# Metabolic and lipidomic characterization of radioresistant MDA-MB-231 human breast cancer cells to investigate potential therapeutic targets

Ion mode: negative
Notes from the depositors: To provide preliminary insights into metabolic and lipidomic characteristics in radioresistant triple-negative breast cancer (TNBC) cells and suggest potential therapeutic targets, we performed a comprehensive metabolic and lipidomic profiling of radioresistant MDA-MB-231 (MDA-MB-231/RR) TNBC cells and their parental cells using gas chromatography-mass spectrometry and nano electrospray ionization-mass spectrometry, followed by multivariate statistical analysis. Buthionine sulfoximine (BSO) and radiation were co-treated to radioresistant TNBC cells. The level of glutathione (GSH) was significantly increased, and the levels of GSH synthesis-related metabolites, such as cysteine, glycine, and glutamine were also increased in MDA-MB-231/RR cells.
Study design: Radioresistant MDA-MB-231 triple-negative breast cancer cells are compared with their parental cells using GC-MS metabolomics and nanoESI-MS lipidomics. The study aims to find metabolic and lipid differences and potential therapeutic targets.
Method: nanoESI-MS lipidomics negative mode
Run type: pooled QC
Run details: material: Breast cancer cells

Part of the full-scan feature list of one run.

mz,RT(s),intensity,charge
785.7,1,1.0e4,-
564.7,1,8.3e3,-
818.4,1,4.9e3,-
887.5,1,5.6e3,-
538.9,2,4.8e3,-
759.5,2,5.2e3,-
563.9,2,9.9e3,-
885.6,2,8.3e3,-
747.7,3,5.6e3,-
608.3,3,6.4e3,-
789.2,3,5.5e3,1
562.4,3,9.3e3,-
863.6,4,5.0e3,1
785.1,4,5.0e3,-
786.0,4,1.4e4,-
818.4,4,4.8e3,-
608.2,4,5.9e3,-
584.8,4,1.4e4,-
606.8,4,5.3e3,-
788.1,4,1.1e4,-
760.1,4,9.4e3,-
785.4,4,9.1e3,-
566.3,4,6.9e3,1
536.0,4,6.5e3,-
788.5,4,1.1e4,-
885.6,4,9.0e3,1
759.9,5,8.3e3,-
807.7,5,6.5e3,-
610.2,5,5.8e3,-
748.6,5,4.9e3,-
608.8,5,7.2e3,-
616.0,5,6.5e3,-
761.4,5,5.4e3,-
607.9,5,5.3e3,-
747.5,5,6.8e3,-
886.6,5,5.4e3,-
612.0,5,5.2e3,-
787.9,6,7.9e3,-
564.6,6,7.7e3,-
585.9,6,7.5e3,-
785.7,6,1.1e4,-
785.5,6,8.1e3,-
582.8,6,6.3e3,-
786.1,6,1.3e4,-
887.6,6,5.9e3,1
535.1,6,9.7e3,-
759.8,6,6.8e3,-
582.6,6,5.1e3,-
596.4,6,5.2e3,-
565.0,7,1.1e4,-
586.4,7,6.9e3,-
818.4,7,5.8e3,-
788.4,7,1.2e4,-
536.6,7,9.4e3,-
562.0,7,7.3e3,-
785.1,7,5.4e3,-
863.7,7,5.0e3,-
760.4,7,8.8e3,-
787.5,7,7.5e3,-
586.8,7,8.7e3,-
885.6,7,9.1e3,-
595.1,7,5.4e3,-
565.2,7,1.1e4,-
535.8,8,7.4e3,-
584.5,8,1.1e4,-
582.9,8,7.0e3,-
559.2,8,6.0e3,-
885.6,8,9.1e3,1
539.0,8,6.0e3,-
565.0,8,1.2e4,-
561.9,8,7.6e3,-
534.5,8,5.7e3,-
596.3,8,5.6e3,1
790.4,8,5.6e3,1
606.8,8,5.4e3,-
786.5,9,8.5e3,-
761.0,9,5.0e3,-
564.0,9,1.2e4,-
561.1,9,8.7e3,-
558.5,9,6.0e3,-
610.7,9,6.5e3,-
585.2,9,1.2e4,-
593.8,9,7.3e3,-
787.4,10,7.9e3,-
789.4,10,5.7e3,-
582.2,10,5.3e3,-
509.1,10,5.0e3,-
760.5,10,7.2e3,-
578.1,10,5.7e3,-
560.7,10,7.0e3,-
787.7,10,6.8e3,-
537.1,10,1.2e4,-
786.2,10,1.2e4,-
582.8,10,6.5e3,-
887.6,10,6.1e3,-
568.2,10,5.9e3,-
566.1,10,7.3e3,-
583.7,10,5.7e3,-
584.3,11,1.0e4,-
536.4,11,7.7e3,-
588.0,11,6.1e3,-
609.7,11,5.7e3,-
718.6,11,5.3e3,-
863.6,11,4.9e3,-
787.9,11,6.6e3,-
761.3,11,5.7e3,-
612.4,11,5.5e3,-
594.3,11,1.1e4,-
509.0,11,5.4e3,-
539.2,11,5.1e3,-
565.0,12,1.2e4,-
563.7,12,8.3e3,-
611.0,12,6.5e3,-
563.2,12,1.7e4,-
564.0,12,1.2e4,-
885.7,12,9.5e3,-
568.2,12,5.7e3,-
616.3,12,5.5e3,-
807.1,12,5.1e3,-
562.6,12,1.3e4,-
587.0,12,8.1e3,-
583.2,12,6.7e3,-
887.6,12,5.9e3,1
536.7,12,9.7e3,-
760.1,12,8.9e3,-
808.0,12,6.6e3,-
561.6,12,6.1e3,-
558.4,12,5.8e3,-
785.2,12,5.6e3,-
784.9,12,5.0e3,-
586.0,12,7.0e3,-
818.4,12,5.9e3,-
886.6,12,5.7e3,-
786.1,12,1.2e4,-
595.1,12,5.8e3,-
562.3,13,7.4e3,-
559.0,13,5.7e3,-
787.6,13,5.2e3,-
566.3,13,7.1e3,-
615.8,13,5.5e3,-
586.1,13,7.8e3,-
578.3,13,4.9e3,-
583.4,13,6.1e3,-
788.9,13,7.0e3,-
747.7,13,5.8e3,-
592.1,13,4.8e3,-
562.1,13,8.6e3,-
747.6,14,6.5e3,1
761.1,14,5.3e3,-
585.3,14,1.2e4,-
578.1,14,6.3e3,-
609.3,14,5.8e3,-
538.0,14,5.1e3,-
886.6,14,5.4e3,-
563.3,14,1.5e4,-
863.5,14,5.6e3,-
539.2,14,5.3e3,-
592.1,14,5.0e3,-
564.7,14,8.2e3,-
807.5,14,5.9e3,-
718.6,14,5.0e3,-
535.1,15,9.5e3,-
786.1,15,1.3e4,1
564.2,15,1.1e4,-
887.5,15,6.5e3,-
607.0,15,5.1e3,-
582.2,15,5.1e3,-
537.0,15,1.1e4,-
785.7,15,1.1e4,-
786.6,15,9.2e3,-
596.1,15,5.6e3,-
785.4,15,6.9e3,-
747.5,15,6.5e3,-
558.7,15,5.2e3,-
566.0,15,7.3e3,-
835.5,15,5.3e3,1
885.6,15,8.2e3,-
562.6,16,1.2e4,-
788.2,16,1.0e4,-
611.9,16,5.1e3,-
759.6,16,4.8e3,-
584.1,16,8.4e3,-
565.5,16,8.0e3,-
616.0,16,6.2e3,-
808.5,16,5.7e3,-
887.6,16,6.0e3,-
786.3,16,1.2e4,1
582.7,16,6.3e3,-
537.3,16,9.3e3,-
562.0,16,7.9e3,-
566.1,16,7.2e3,-
610.4,16,6.9e3,-
787.9,17,7.3e3,-
611.0,17,6.1e3,-
536.0,17,6.4e3,-
789.4,17,5.4e3,-
610.0,17,6.5e3,-
595.1,17,5.0e3,-
885.6,17,8.2e3,1
608.6,17,7.2e3,-
558.9,17,6.1e3,-
539.1,18,5.4e3,-
785.2,18,5.9e3,-
607.0,18,5.5e3,-
582.3,18,5.0e3,-
537.0,18,1.2e4,-
536.4,18,7.0e3,-
759.6,18,6.1e3,-
807.5,18,5.4e3,-
835.5,18,4.8e3,-
863.6,18,4.8e3,-
788.6,18,9.7e3,-
565.0,18,1.3e4,-
560.7,18,6.8e3,-
587.2,18,8.2e3,-
538.2,18,4.8e3,-
818.3,19,5.2e3,-
786.2,19,1.2e4,-
565.3,19,1.0e4,-
536.0,19,6.7e3,-
584.7,19,1.3e4,-
616.0,19,6.4e3,-
808.1,19,5.4e3,-
566.8,19,5.3e3,-
594.1,19,1.0e4,-
535.4,19,7.6e3,-
583.0,19,6.5e3,-
509.2,19,5.2e3,-
606.8,19,4.9e3,-
757.9,19,4.8e3,-
586.8,20,8.5e3,-
785.3,20,7.4e3,-
807.4,20,6.5e3,-
568.2,20,5.5e3,-
789.6,20,5.0e3,-
595.3,20,5.1e3,-
788.1,20,9.0e3,-
538.1,20,5.6e3,-
885.6,20,8.8e3,1
887.6,20,5.8e3,-
566.0,20,7.7e3,-
787.8,20,6.0e3,-
534.7,20,8.3e3,-
563.2,20,1.6e4,-
586.2,20,8.2e3,-
562.1,20,7.6e3,-
596.2,20,5.7e3,-
539.0,20,5.5e3,-
535.1,21,1.0e4,-
582.5,21,6.5e3,-
563.5,21,1.2e4,-
807.3,21,5.2e3,-
584.7,21,1.3e4,-
594.1,21,1.1e4,-
566.1,21,7.6e3,-
606.5,21,6.0e3,-
818.4,21,5.0e3,-
608.8,21,6.2e3,-
509.1,22,5.7e3,-
559.0,22,5.6e3,-
748.6,22,4.9e3,-
562.6,22,1.3e4,-
608.2,22,5.9e3,-
538.2,22,4.9e3,-
562.1,22,8.5e3,-
564.8,22,1.1e4,-
885.5,22,9.7e3,-
585.6,22,7.1e3,-
760.9,22,5.4e3,-
788.4,22,1.2e4,-
807.8,23,7.3e3,-
610.6,23,6.2e3,-
584.3,23,9.1e3,-
760.8,23,5.7e3,1
789.5,23,5.7e3,-
538.3,23,5.1e3,-
563.0,23,1.8e4,-
566.1,23,7.9e3,-
560.4,23,5.5e3,-
761.1,23,5.3e3,1
511.2,23,4.9e3,1
568.1,23,5.9e3,-
578.0,23,5.3e3,-
539.0,23,5.2e3,-
537.0,23,1.2e4,-
616.1,23,6.8e3,-
747.6,23,6.3e3,-
558.7,23,6.3e3,1
789.3,23,6.0e3,-
786.6,24,9.1e3,-
596.2,24,6.8e3,-
785.1,24,5.9e3,-
568.4,24,5.2e3,-
557.1,24,4.9e3,-
536.5,24,7.9e3,-
610.0,24,6.5e3,-
887.6,24,6.1e3,-
807.9,24,5.5e3,-
885.5,24,8.4e3,-
787.6,24,7.4e3,-
583.8,24,6.0e3,-
759.8,24,6.7e3,-
609.4,24,5.2e3,-
565.6,24,7.5e3,-
536.0,24,6.8e3,-
586.4,24,6.5e3,-
609.2,24,6.3e3,-
509.1,24,5.1e3,-
885.6,24,8.7e3,-
612.0,24,4.9e3,-
787.1,25,7.0e3,-
561.1,25,7.9e3,-
534.6,25,5.7e3,-
592.1,25,5.1e3,-
818.5,25,5.0e3,-
557.0,25,4.9e3,-
537.2,25,1.2e4,-
760.2,25,9.6e3,1
835.6,25,5.7e3,-
790.4,25,5.0e3,-
565.3,25,9.8e3,-
607.0,25,5.3e3,-
615.9,25,5.2e3,-
863.7,25,6.0e3,-
586.8,25,7.5e3,-
561.2,25,7.1e3,-
582.5,25,5.3e3,-
786.0,26,1.3e4,-
583.1,26,6.7e3,-
558.9,26,6.6e3,-
537.3,26,1.1e4,1
785.4,26,7.7e3,-
786.6,26,1.1e4,-
560.7,26,6.3e3,-
787.0,26,7.1e3,-
538.8,26,5.7e3,-
612.4,26,5.0e3,-
610.9,26,5.5e3,-
562.5,27,1.2e4,-
886.6,27,5.2e3,-
885.6,27,9.5e3,1
585.8,27,7.2e3,-
583.3,27,5.6e3,-
789.1,27,5.0e3,-
578.3,27,4.8e3,-
596.2,27,6.0e3,1
565.5,27,6.9e3,-
559.3,27,5.8e3,-
787.2,27,7.9e3,-
807.6,27,6.2e3,-
592.0,27,5.0e3,-
747.6,27,6.5e3,-
587.1,27,7.7e3,-
584.1,28,7.3e3,-
610.2,28,6.7e3,-
594.2,28,1.0e4,1
785.7,28,1.2e4,-
584.5,28,1.3e4,-
610.6,28,6.7e3,-
578.0,28,5.6e3,-
588.0,28,4.9e3,-
562.3,29,7.8e3,-
582.4,29,5.5e3,-
562.9,29,1.6e4,-
535.2,29,8.6e3,-
885.6,29,8.6e3,-
566.1,29,7.2e3,1
887.6,29,6.3e3,-
564.1,29,1.2e4,-
537.0,29,1.2e4,-
539.1,29,5.5e3,-
562.2,29,1.1e4,-
760.2,29,8.2e3,-
568.3,29,5.8e3,-
787.9,29,8.2e3,-
565.1,29,1.2e4,-
563.7,29,1.0e4,-
535.0,29,9.1e3,-
818.4,29,5.4e3,-
761.3,30,5.6e3,-
863.6,30,5.6e3,-
788.4,30,1.1e4,-
887.6,30,5.5e3,-
747.7,30,4.8e3,-
584.4,30,9.8e3,-
585.6,30,6.9e3,-
608.9,30,6.9e3,-
595.1,30,5.7e3,-
748.7,30,5.1e3,1
584.9,30,1.5e4,1
537.0,30,1.2e4,-
616.1,30,6.3e3,-
559.2,30,6.3e3,-
789.4,30,5.3e3,-
587.3,30,7.3e3,-
615.8,30,6.5e3,1
611.1,30,5.9e3,-
511.1,31,5.2e3,-
535.0,31,8.6e3,-
760.8,31,6.9e3,-
